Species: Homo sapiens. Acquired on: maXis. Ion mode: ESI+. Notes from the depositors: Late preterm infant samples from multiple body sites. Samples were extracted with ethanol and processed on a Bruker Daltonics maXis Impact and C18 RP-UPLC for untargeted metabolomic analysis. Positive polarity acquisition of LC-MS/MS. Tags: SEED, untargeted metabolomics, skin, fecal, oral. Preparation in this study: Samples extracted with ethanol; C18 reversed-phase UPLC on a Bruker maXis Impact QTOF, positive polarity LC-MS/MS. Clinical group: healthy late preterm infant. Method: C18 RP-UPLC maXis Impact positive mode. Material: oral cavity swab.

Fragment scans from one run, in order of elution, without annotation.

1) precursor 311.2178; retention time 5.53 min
>60%:
149.059
25-60%:
105.033
5-25%:
311.217 / 93.070 / 133.102 / 91.055 / 135.115 / 159.117 / 105.070 / 131.084 / 95.085 / 139.075 / 149.095 / 215.019 / 109.064 / 309.204 / 81.069 / 161.095

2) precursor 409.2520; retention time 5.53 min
>60%:
409.253
5-25%:
407.235 / 123.077 / 223.130 / 107.083 / 149.059 / 333.152 / 105.032
<5%:
301.097 / 133.062 / 205.120 / 215.024 / 119.085 / 163.108 / 191.100 / 242.107 / 145.098 / 123.119

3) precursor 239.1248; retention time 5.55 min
>60%:
105.033
25-60%:
163.074
5-25%:
95.050 / 106.037
<5%:
164.075 / 95.087

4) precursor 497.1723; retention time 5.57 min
>60%:
497.172
25-60%:
261.106
5-25%:
233.073 / 381.090 / 495.253 / 495.276 / 277.062 / 262.108 / 149.057 / 285.064
<5%:
197.008 / 227.127 / 131.085 / 125.095 / 167.107 / 267.054 / 163.110 / 159.116

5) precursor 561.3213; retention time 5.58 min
>60%:
307.090 / 184.072 / 559.315
25-60%:
213.109 / 369.191 / 279.155 / 227.128 / 373.222
5-25%:
125.095 / 261.107 / 245.132 / 349.194 / 401.214 / 351.184 / 233.075 / 185.077 / 245.067 / 543.312

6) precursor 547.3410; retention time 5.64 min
>60%:
337.100
5-25%:
338.104 / 233.076 / 125.094 / 545.337 / 227.126 / 545.302 / 387.233 / 335.214 / 189.108 / 245.134 / 97.102 / 261.109 / 171.101 / 217.142
<5%:
359.235 / 143.105 / 149.057

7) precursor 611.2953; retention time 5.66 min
>60%:
611.295
5-25%:
423.193 / 437.208 / 211.091
<5%:
609.316 / 424.199 / 227.126 / 197.077 / 337.102 / 125.093 / 401.216 / 189.112 / 149.058 / 213.110 / 438.211 / 365.133 / 399.063 / 425.202

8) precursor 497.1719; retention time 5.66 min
>60%:
497.171
5-25%:
381.091 / 233.075 / 261.107
<5%:
382.092 / 234.079 / 495.276 / 305.095 / 285.059 / 125.095 / 149.060 / 263.076 / 495.218 / 375.136 / 267.051 / 89.062 / 215.022 / 111.080

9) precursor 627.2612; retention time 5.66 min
>60%:
627.260 / 227.126
25-60%:
439.159 / 624.025 / 457.165 / 263.076 / 625.305 / 624.304
5-25%:
213.111 / 453.173 / 440.161 / 407.055 / 245.064 / 625.248 / 471.182 / 301.092 / 458.172 / 401.141

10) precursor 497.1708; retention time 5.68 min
>60%:
497.172
25-60%:
381.089 / 233.075
5-25%:
382.093
<5%:
234.078 / 261.106

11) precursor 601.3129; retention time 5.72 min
>60%:
598.318
25-60%:
365.130 / 227.125 / 599.321
5-25%:
261.107 / 397.219 / 413.211 / 123.079 / 410.216 / 189.112 / 125.094 / 187.091 / 583.305 / 597.312 / 415.223 / 171.099 / 245.134 / 438.219

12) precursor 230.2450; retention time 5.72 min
>60%:
230.245
25-60%:
212.235
5-25%:
215.022 / 105.034 / 58.068 / 178.999 / 81.069 / 197.009
<5%:
167.021 / 90.948

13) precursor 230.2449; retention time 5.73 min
>60%:
230.245
25-60%:
212.233
5-25%:
215.023 / 105.032 / 58.066 / 149.058 / 213.236 / 197.012 / 178.997 / 91.053

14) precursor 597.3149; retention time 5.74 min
>60%:
597.316
5-25%:
409.214 / 595.338 / 437.211 / 227.125 / 211.091
<5%:
410.217 / 387.232 / 189.109 / 125.096 / 438.215 / 369.192 / 407.048 / 171.102 / 594.291 / 594.328 / 249.106 / 97.100

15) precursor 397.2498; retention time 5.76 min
>60%:
309.163
5-25%:
335.213 / 237.143 / 195.097 / 310.163 / 397.250 / 197.010 / 175.036 / 245.065 / 149.059 / 395.236 / 133.063 / 247.082 / 353.195 / 263.077 / 379.245 / 351.188
<5%:
105.031

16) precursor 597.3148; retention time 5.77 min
>60%:
595.333 / 597.317
5-25%:
407.051 / 227.124 / 369.191 / 337.101 / 371.206 / 594.318 / 395.206 / 409.213 / 338.101 / 389.170 / 437.213 / 184.073 / 367.178 / 261.106 / 285.064 / 413.210

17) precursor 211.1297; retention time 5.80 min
>60%:
105.032
25-60%:
149.057
5-25%:
95.047 / 106.035 / 77.038
<5%:
150.060

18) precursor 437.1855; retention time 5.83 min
>60%:
437.186
5-25%:
435.263 / 105.032 / 369.188 / 109.100
<5%:
119.083 / 149.055 / 135.078 / 135.115 / 263.073 / 285.062 / 163.071 / 435.191 / 393.214 / 215.020 / 167.103 / 279.156 / 351.175

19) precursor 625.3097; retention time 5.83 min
>60%:
622.018 / 625.309
25-60%:
437.207 / 623.021
5-25%:
539.996 / 211.091 / 438.211
<5%:
558.007 / 227.123 / 477.980

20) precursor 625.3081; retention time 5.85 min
>60%:
622.018
25-60%:
625.309 / 623.021
5-25%:
437.207 / 539.996
<5%:
477.979 / 558.005 / 211.090

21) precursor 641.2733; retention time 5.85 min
>60%:
641.274 / 453.173 / 227.124
25-60%:
471.181 / 337.099 / 335.216
5-25%:
263.077 / 324.134 / 639.364 / 454.171 / 189.110 / 639.318 / 245.066 / 472.187 / 415.157 / 331.179 / 301.094 / 149.059

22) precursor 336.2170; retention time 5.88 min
>60%:
336.215 / 294.235 / 215.021 / 197.006
25-60%:
259.166 / 149.058 / 81.068 / 105.032 / 109.101 / 217.074 / 131.083 / 285.061 / 178.998 / 145.099 / 107.083 / 95.085
5-25%:
93.068 / 245.068

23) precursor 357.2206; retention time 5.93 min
>60%:
163.073 / 105.031
25-60%:
121.027 / 179.066
5-25%:
83.085 / 133.062 / 127.110 / 355.273 / 149.058 / 121.099 / 111.078 / 109.099 / 119.082 / 215.017 / 157.083 / 161.059 / 172.948 / 164.075

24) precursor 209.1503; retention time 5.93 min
>60%:
105.032
25-60%:
149.057 / 209.151
5-25%:
194.127 / 179.105 / 95.048
<5%:
77.038

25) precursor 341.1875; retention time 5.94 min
>60%:
163.073 / 105.032
25-60%:
341.188
5-25%:
164.077 / 106.037 / 149.057 / 285.124 / 81.069 / 133.099
<5%:
247.076 / 229.071

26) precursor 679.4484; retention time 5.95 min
>60%:
679.448 / 365.129
25-60%:
337.099
5-25%:
366.132 / 367.203 / 365.224 / 335.213
<5%:
338.102 / 363.117 / 369.187 / 184.069 / 677.379 / 367.138

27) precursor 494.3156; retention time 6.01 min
>60%:
334.091 / 149.057
25-60%:
184.071 / 105.032 / 475.098
5-25%:
335.094 / 371.074 / 215.019 / 476.101 / 389.084 / 285.060 / 150.061 / 197.009 / 267.050
<5%:
106.036 / 178.999 / 345.059

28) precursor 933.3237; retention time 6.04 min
>60%:
619.214
25-60%:
620.217
5-25%:
637.223 / 621.215 / 469.039

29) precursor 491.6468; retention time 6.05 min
>60%:
334.091 / 149.057
25-60%:
105.032 / 475.098
5-25%:
371.073 / 335.094 / 215.019 / 389.084 / 184.070 / 285.060 / 476.101 / 197.009 / 267.050 / 150.061
<5%:
178.999

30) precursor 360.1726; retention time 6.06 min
>60%:
149.057
25-60%:
105.032
5-25%:
150.060
